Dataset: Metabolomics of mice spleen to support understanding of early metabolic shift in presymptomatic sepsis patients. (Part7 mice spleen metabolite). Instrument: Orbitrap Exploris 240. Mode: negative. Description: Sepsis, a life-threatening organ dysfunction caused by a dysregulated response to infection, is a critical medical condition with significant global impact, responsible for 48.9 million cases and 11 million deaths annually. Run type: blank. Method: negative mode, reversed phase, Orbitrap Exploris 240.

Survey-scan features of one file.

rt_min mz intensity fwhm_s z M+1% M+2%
3.20 655.720 2.3e4 12 - - -
3.22 102.934 8.3e4 9 - - -
3.32 210.884 3.2e4 19 - - -
3.34 657.717 3.9e4 93 - - -
3.34 320.864 3.3e4 61 - - -
3.35 102.934 6.5e4 9 - - -
3.40 455.787 4.3e4 156 - - -
3.40 100.905 2.2e4 8 - - -
3.42 512.794 4.2e4 110 - - -
3.46 309.856 5.7e4 157 - - -
3.46 216.870 3.6e4 40 - - -
3.46 208.934 2.4e4 47 - - -
3.50 218.868 3.2e4 32 - - -
3.56 102.934 6.9e4 7 - - -
3.58 119.907 4.9e4 5 - - -
3.72 102.934 7.5e4 10 - - -
3.75 119.908 8.7e4 3 - - -
3.75 101.934 5.0e4 5 - - -
3.75 99.926 4.8e4 3 - - -
3.75 163.897 4.7e4 6 - - -
3.75 126.874 4.6e4 35 - - -
3.75 115.921 4.0e4 7 - - -
3.75 134.895 3.5e4 5 - - -
3.75 130.936 3.4e4 5 - - -
3.75 121.904 2.3e4 5 - - -
3.85 145.941 4.7e4 12 - - -
3.87 102.934 8.4e4 13 - - -
3.87 496.790 5.9e4 261 - - -
3.87 303.893 2.6e4 6 - - -
3.95 611.718 4.1e4 117 - - -
3.96 455.758 4.1e4 26 1 27 -
3.96 208.934 2.5e4 8 - - -
3.96 316.870 2.5e4 39 - - -
4.01 339.838 5.7e4 6 - - -
4.01 238.858 3.7e4 6 - - -
4.02 153.900 6.0e4 6 - - -
4.02 403.008 5.8e4 6 - - -
4.02 432.011 5.6e4 6 - - -
4.02 378.229 4.0e4 3 - - -
4.02 278.049 3.5e4 4 - - -
4.02 149.887 3.2e4 8 - - -
4.02 344.039 3.1e4 3 - - -
4.02 398.005 2.6e4 4 - - -
4.02 577.941 2.5e4 4 - - -
4.02 268.020 2.5e4 4 - - -
4.02 589.942 2.4e4 6 - - -
4.02 230.047 2.4e4 4 - - -
4.02 327.084 2.3e4 6 - - -
4.02 345.028 2.3e4 4 - - -
4.02 338.830 2.3e4 10 - - -
4.02 189.940 2.2e4 12 - - -
4.02 341.836 2.2e4 6 - - -
4.02 155.897 2.2e4 9 - - -
4.03 425.224 9.0e4 4 - - -
4.03 343.031 8.6e4 4 - - -
4.03 231.054 8.6e4 4 - - -
4.03 283.077 8.3e4 4 - - -
4.03 294.088 7.7e4 4 - - -
4.03 267.012 7.1e4 5 - - -
4.03 298.050 7.0e4 4 - - -
4.03 336.235 6.8e4 3 - - -
4.03 448.212 6.7e4 4 - - -
4.03 370.195 6.5e4 3 - - -
4.03 213.918 5.9e4 4 - - -
4.03 302.063 5.7e4 4 - - -
4.03 300.992 5.0e4 4 - - -
4.03 302.989 5.0e4 4 - - -
4.03 229.937 4.3e4 11 - - -
4.03 493.211 4.2e4 3 - - -
4.03 157.931 3.6e4 12 - - -
4.03 87.925 3.6e4 204 - - -
4.03 140.150 3.5e4 4 - - -
4.03 702.096 3.3e4 4 - - -
4.03 521.382 3.1e4 3 - - -
4.03 309.070 2.9e4 4 - - -
4.03 305.870 2.9e4 22 - - -
4.03 383.232 2.6e4 3 - - -
4.03 434.011 2.5e4 6 - - -
4.03 233.051 2.5e4 3 - - -
4.03 292.034 2.3e4 4 - - -
4.03 484.189 2.2e4 3 - - -
4.03 223.072 2.2e4 4 - - -
4.05 164.836 8.9e4 6 - - -
4.05 187.861 7.2e4 6 - - -
4.05 274.037 4.3e4 4 - - -
4.05 203.889 4.1e4 18 - - -
4.05 240.076 3.6e4 4 - - -
4.05 185.947 3.5e4 7 - - -
4.05 352.053 3.5e4 4 - - -
4.05 548.939 3.4e4 6 - - -
4.05 175.942 3.1e4 12 - - -
4.05 330.072 3.0e4 4 - - -
4.05 256.119 2.8e4 3 - - -
4.05 751.868 2.5e4 6 - - -
4.05 398.059 2.3e4 4 - - -
4.05 443.005 2.2e4 4 - - -
4.06 183.848 4.4e4 8 - - -
4.06 189.858 4.2e4 9 - - -
4.06 193.877 3.9e4 7 - - -
4.06 92.920 3.5e4 7 - - -
4.06 210.885 3.5e4 15 - - -
4.06 240.855 2.5e4 8 - - -
4.11 107.907 2.1e4 146 - - -
4.12 210.879 4.7e4 11 - - -
4.13 208.934 2.9e4 10 - - -
4.14 157.863 4.8e4 14 - - -
4.14 227.901 4.1e4 15 - - -
4.14 654.720 3.6e4 20 1 38 -
4.14 159.860 3.2e4 15 - - -
4.16 275.919 8.1e4 31 - - -
4.16 216.872 3.9e4 12 - - -
4.16 342.825 3.4e4 22 - - -
4.16 232.859 3.0e4 10 - - -
4.16 218.868 2.8e4 9 - - -
4.16 158.939 2.3e4 9 - - -
4.17 119.907 5.1e4 9 - - -
4.17 216.870 3.9e4 35 - - -
4.17 332.796 2.8e4 9 - - -
4.17 469.781 2.8e4 12 - - -
4.17 101.934 2.6e4 8 - - -
4.17 143.910 2.2e4 13 - - -
4.19 242.887 8.1e4 17 - - -
4.19 240.872 6.3e4 70 - - -
4.19 93.909 4.1e4 10 - - -
4.19 181.907 3.8e4 15 - - -
4.21 461.795 4.2e4 21 1 37 -
4.21 218.868 2.8e4 13 - - -
4.21 190.888 2.6e4 19 - - -
4.21 235.942 2.2e4 25 - - -
4.22 498.785 6.9e4 62 1 18 82
4.22 158.893 2.4e4 19 - - -
4.24 98.907 5.6e4 26 - - -
4.24 657.716 3.8e4 16 - - -
4.25 305.860 2.9e4 82 - - -
4.30 492.795 2.2e4 25 - - -
4.31 75.009 3.9e4 170 - - -
4.32 451.791 2.3e4 12 - - -
4.36 334.838 3.2e4 25 - - -
4.38 253.965 4.1e4 8 - - -
4.43 218.868 2.6e4 29 - - -
4.45 100.905 2.5e4 11 - - -
4.54 191.020 4.8e4 22 - - -
4.56 102.934 7.0e4 96 - - -
4.68 216.871 3.2e4 23 - - -
4.68 421.797 2.6e4 13 - - -
4.72 262.858 3.0e4 52 - - -
4.78 212.882 4.1e4 78 - - -
4.79 484.762 2.3e4 39 - - -
4.80 137.036 3.7e4 15 - - -
4.81 133.907 8.0e4 8 - - -
4.83 250.884 2.5e4 22 - - -
4.87 227.879 2.5e4 65 - - -
4.88 158.939 2.3e4 10 - - -
4.92 673.705 2.5e4 54 - - -
4.93 216.870 3.6e4 46 - - -
4.99 247.962 4.0e4 26 - - -
5.00 218.868 3.3e4 26 - - -
5.01 247.885 2.5e4 80 - - -
5.03 285.909 4.5e4 168 - - -
5.04 420.789 2.4e4 67 - - -
5.07 237.934 6.4e4 22 - - -
5.07 229.902 4.8e4 18 - - -
5.07 495.791 2.3e4 60 - - -
5.09 119.908 4.3e4 7 - - -
5.09 239.931 3.2e4 4 - - -
5.09 244.884 3.0e4 24 - - -
5.09 228.897 3.0e4 18 - - -
5.09 220.814 2.2e4 23 - - -
5.10 255.822 8.4e4 74 - - -
5.10 227.905 4.9e4 21 - - -
5.10 215.905 3.3e4 21 - - -
5.11 103.040 5.9e4 31 - - -
5.13 211.831 2.9e4 13 - - -
5.13 222.985 2.2e4 42 - - -
5.15 283.856 8.1e4 86 - - -
5.15 394.817 2.3e4 60 - - -
5.17 292.869 3.1e4 16 - - -
5.17 273.065 2.9e4 4 - - -
5.18 375.843 3.7e4 71 - - -
5.19 138.860 2.9e4 46 - - -
5.19 327.832 2.8e4 22 - - -
5.19 330.827 2.7e4 40 - - -
5.19 230.874 2.3e4 57 - - -
5.22 494.790 9.4e4 140 - - -
5.22 554.720 7.6e4 22 - - -
5.22 223.840 4.2e4 39 - - -
5.22 280.869 2.5e4 54 - - -
5.22 217.851 2.4e4 42 - - -
5.23 556.719 4.2e4 53 - - -
5.23 472.834 3.7e4 27 - - -
5.23 599.718 3.6e4 49 - - -
5.24 533.775 5.0e4 53 - - -
5.24 246.965 4.1e4 76 - - -
5.24 326.903 2.4e4 25 - - -
5.25 203.844 3.6e4 54 - - -
5.25 420.841 3.3e4 19 - - -
5.25 163.897 2.3e4 16 - - -
5.26 521.774 5.7e4 60 - - -
5.26 185.884 3.9e4 52 - - -
5.28 484.789 5.5e4 78 - - -
